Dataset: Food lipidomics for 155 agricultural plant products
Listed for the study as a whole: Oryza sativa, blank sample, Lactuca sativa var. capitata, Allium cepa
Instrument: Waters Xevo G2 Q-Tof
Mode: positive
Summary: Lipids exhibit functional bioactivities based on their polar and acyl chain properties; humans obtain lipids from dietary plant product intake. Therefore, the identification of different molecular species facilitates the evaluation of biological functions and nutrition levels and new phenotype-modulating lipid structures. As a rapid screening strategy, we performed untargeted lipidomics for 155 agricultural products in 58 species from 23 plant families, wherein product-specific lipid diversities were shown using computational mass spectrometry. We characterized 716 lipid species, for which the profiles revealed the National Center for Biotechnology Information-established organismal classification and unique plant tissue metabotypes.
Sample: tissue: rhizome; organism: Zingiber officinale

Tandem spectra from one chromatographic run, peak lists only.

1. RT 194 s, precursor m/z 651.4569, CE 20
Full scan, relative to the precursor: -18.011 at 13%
137.061 999
273.224 319
177.091 240
301.221 190
179.059 141
333.246 137
109.097 119
283.199 117
149.132 116
265.200 110
283.213 109
197.187 101
274.219 95
302.217 77
179.076 73
217.184 72
255.205 68
138.059 66

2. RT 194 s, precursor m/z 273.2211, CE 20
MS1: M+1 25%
177.087 999
132.100 869
133.110 767
255.202 695
199.141 608
123.108 594
150.895 579
228.092 536
255.223 507
109.097 478
105.068 434
109.108 405
163.143 376
218.209 376
159.115 343
105.078 319
162.065 319
129.071 304

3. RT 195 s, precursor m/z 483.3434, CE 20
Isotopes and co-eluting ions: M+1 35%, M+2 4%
137.059 999
138.063 146
122.034 112
179.064 82
135.110 79
107.086 71
142.070 71
483.345 59
135.119 46
121.100 42
124.045 42
265.219 35
329.212 33
291.237 32

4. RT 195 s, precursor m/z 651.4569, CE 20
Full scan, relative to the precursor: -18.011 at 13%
137.059 999
273.232 378
123.114 300
197.190 287
137.050 254
301.214 251
333.241 245
179.067 240
283.208 184
177.093 165
163.075 163
163.143 124
273.215 118
333.254 112
256.212 110
179.078 109
301.198 107
138.060 100

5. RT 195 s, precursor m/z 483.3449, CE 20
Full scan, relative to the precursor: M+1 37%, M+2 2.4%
137.060 999
135.115 117
107.085 78
343.241 58
263.199 55
135.125 42
138.066 38
109.103 38
179.073 32
138.058 32

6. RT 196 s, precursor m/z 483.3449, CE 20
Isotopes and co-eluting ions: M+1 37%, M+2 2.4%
137.060 999
135.117 100
138.061 43
107.091 38
313.181 31

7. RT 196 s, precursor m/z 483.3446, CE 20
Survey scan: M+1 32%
137.060 999
135.116 141
138.063 122
153.098 80
107.090 79
190.142 58
179.071 54
347.301 47
109.103 36
263.188 36
266.219 36

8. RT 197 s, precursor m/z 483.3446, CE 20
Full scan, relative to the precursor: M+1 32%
137.061 999
272.163 103
138.065 86
125.091 79
109.101 65
135.115 65
123.121 52
265.212 44
107.086 39
331.199 38
347.302 35
427.278 33
255.143 32

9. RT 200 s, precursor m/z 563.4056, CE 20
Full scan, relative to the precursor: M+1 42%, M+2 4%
137.062 999
109.105 417
135.117 295
179.072 131
563.405 125
138.063 111
109.098 96
136.124 96
107.084 87
245.113 69
137.137 55
105.069 52
157.109 50
185.128 48
486.182 47
133.099 44
259.184 43
177.094 42

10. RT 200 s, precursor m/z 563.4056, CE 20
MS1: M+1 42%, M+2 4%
137.060 999
135.116 183
228.117 131
563.404 120
138.068 117
107.085 111
247.110 96
136.124 72
107.094 59
259.218 55
123.120 53
210.106 48
109.103 39
147.124 39
272.180 39
351.321 39
135.127 35
166.092 34

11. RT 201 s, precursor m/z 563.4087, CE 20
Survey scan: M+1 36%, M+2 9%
137.059 999
137.068 519
545.374 375
135.117 284
107.085 238
309.178 89
342.225 89
159.115 83
123.115 80
177.095 80
109.060 59
320.172 57
184.065 54
209.054 54
149.136 52
191.110 52
235.205 51
255.097 45

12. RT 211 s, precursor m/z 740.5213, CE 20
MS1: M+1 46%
306.276 999
337.275 359
307.281 212
338.275 125
122.937 36

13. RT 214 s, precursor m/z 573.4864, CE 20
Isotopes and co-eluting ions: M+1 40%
573.485 999
109.100 462
135.115 180
184.083 152
556.344 134
557.350 134
241.078 117
133.107 99
123.121 95
337.176 92
241.196 85
161.078 78
431.268 78
201.166 74
137.056 71
163.147 71
194.103 71
407.248 71

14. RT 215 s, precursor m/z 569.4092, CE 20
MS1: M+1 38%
267.187 999
268.192 792
361.224 738
281.204 718
279.182 615
113.984 559
484.317 490
295.219 470
239.181 404
362.218 403
190.164 400
211.122 399
281.190 395
317.219 328
267.177 309
197.107 301
551.408 293
361.236 279

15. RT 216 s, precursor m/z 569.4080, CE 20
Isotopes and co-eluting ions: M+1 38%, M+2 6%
569.412 999
267.186 608
361.230 507
281.202 366
268.192 334
229.189 237
183.096 235
484.206 189
294.208 175
455.304 162
184.070 142
120.080 120
348.202 114
237.134 111
301.211 107
210.110 106
211.120 100
323.153 88

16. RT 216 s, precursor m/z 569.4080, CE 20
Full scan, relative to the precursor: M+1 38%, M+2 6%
569.408 999
267.182 539
268.196 449
361.223 409
551.388 272
281.201 269
365.206 256
455.308 236
331.197 176
305.200 168
211.123 167
184.097 145
539.383 126
281.211 116
294.204 112
238.096 111
215.183 111
237.137 109

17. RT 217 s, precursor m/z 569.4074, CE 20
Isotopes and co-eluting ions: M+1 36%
569.414 999
267.184 839
268.192 439
361.227 412
183.092 359
211.123 349
539.399 334
331.207 261
281.198 245
455.300 238
197.106 231
249.140 195
361.239 190
281.210 170
362.232 166
120.078 164
184.094 153
551.394 138

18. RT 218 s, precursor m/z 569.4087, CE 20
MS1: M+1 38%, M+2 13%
569.409 999
361.231 618
281.213 515
267.186 508
211.125 366
551.405 357
268.196 327
539.391 322
237.130 310
281.199 281
456.301 278
211.116 237
201.133 219
449.274 197
540.393 194
346.268 191
363.218 166
205.134 160

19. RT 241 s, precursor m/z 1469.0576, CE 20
782.566 999
783.571 398
184.073 190
784.572 46

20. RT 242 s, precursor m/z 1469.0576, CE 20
782.566 999
783.569 377
184.074 134
784.570 44

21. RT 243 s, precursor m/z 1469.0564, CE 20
782.564 999
783.570 350
184.072 191

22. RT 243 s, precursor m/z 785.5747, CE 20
184.073 999
185.076 241
783.564 103
186.078 94
313.274 70
785.575 50
337.274 45
575.509 43

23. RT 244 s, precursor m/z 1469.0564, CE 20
782.569 999
783.569 370
184.073 199
784.575 53

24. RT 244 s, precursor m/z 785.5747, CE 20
184.073 999
185.077 261
783.572 93
186.077 82
785.586 54
313.269 41

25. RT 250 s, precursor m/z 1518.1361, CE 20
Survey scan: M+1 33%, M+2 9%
1518.140 999
1516.131 971
758.565 352
184.073 258
759.568 206
760.573 43

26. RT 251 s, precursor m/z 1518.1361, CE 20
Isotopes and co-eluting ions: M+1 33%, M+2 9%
1518.138 999
1516.127 907
758.566 274
184.074 265
759.569 195
760.586 39

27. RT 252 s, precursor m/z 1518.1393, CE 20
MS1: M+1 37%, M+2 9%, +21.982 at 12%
1516.130 999
1518.137 982
758.570 309
184.073 232
759.567 224
760.568 49

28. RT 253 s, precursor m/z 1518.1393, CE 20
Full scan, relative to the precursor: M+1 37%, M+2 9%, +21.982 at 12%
1518.139 999
1516.129 931
758.567 306
184.073 244
759.570 175
760.581 38

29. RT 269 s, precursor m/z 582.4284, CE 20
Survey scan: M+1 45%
374.245 999
294.224 217
301.217 203
210.134 200
375.250 159
189.169 149
348.250 132
262.125 130
564.411 116
282.214 116
318.218 87
565.417 86
283.203 73
301.201 71
194.090 69
180.069 60
235.130 58
273.156 58

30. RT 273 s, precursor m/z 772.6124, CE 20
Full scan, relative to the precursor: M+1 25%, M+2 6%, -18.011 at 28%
262.252 999
263.255 565
753.607 407
573.541 377
591.555 356
184.073 251
590.553 177
572.547 147
592.561 107
328.328 106
574.553 105
575.561 90
754.608 88
752.609 79
572.521 61
233.218 60
561.540 50
264.257 45
